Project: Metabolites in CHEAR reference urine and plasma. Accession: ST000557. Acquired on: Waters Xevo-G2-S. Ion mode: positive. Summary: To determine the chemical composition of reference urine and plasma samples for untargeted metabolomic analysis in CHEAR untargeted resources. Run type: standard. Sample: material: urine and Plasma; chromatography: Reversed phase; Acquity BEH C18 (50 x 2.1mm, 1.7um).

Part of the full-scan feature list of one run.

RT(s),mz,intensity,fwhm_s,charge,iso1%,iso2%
373,279.091,1.9e3,8,-,-,-
375,239.937,9.9e2,62,-,-,-
376,556.279,9.7e2,24,-,-,-
377,425.286,8.7e2,20,-,-,-
378,139.988,1.6e3,50,-,-,-
379,132.005,1.1e3,6,-,-,-
379,137.963,9.6e2,33,-,-,-
381,313.878,8.8e2,25,-,-,-
382,183.985,1.3e3,28,-,-,-
382,195.994,1.1e3,14,-,-,-
382,217.105,7.8e2,21,-,-,-
383,98.984,3.5e3,184,-,-,-
384,234.946,3.6e3,23,-,-,-
384,182.960,2.4e3,35,-,-,-
384,279.095,1.8e3,25,-,-,-
384,291.903,1.0e3,6,-,-,-
384,173.027,9.1e2,17,-,-,-
385,174.955,9.9e2,22,-,-,-
386,110.525,8.8e2,20,-,-,-
387,141.983,7.9e2,25,-,-,-
388,158.002,2.7e3,68,-,-,-
388,261.131,9.5e2,24,-,-,-
388,103.951,8.7e2,11,-,-,-
389,139.985,1.4e3,9,-,-,-
389,193.930,9.0e2,10,-,-,-
389,184.987,7.8e2,21,-,-,-
390,234.956,2.7e3,8,-,-,-
390,122.548,1.3e3,21,-,-,-
392,122.546,2.6e3,7,-,-,-
392,171.148,1.8e3,40,1,10,-
392,195.999,8.7e2,16,-,-,-
393,313.872,8.1e2,17,-,-,-
394,556.274,9.8e2,31,-,-,-
397,224.125,1.7e3,8,-,-,-
397,184.982,1.1e3,11,-,-,-
398,194.116,1.8e3,38,-,-,-
398,313.885,9.5e2,7,-,-,-
401,218.979,1.3e3,6,-,-,-
402,279.081,9.7e2,11,-,-,-
404,224.128,1.6e3,31,-,-,-
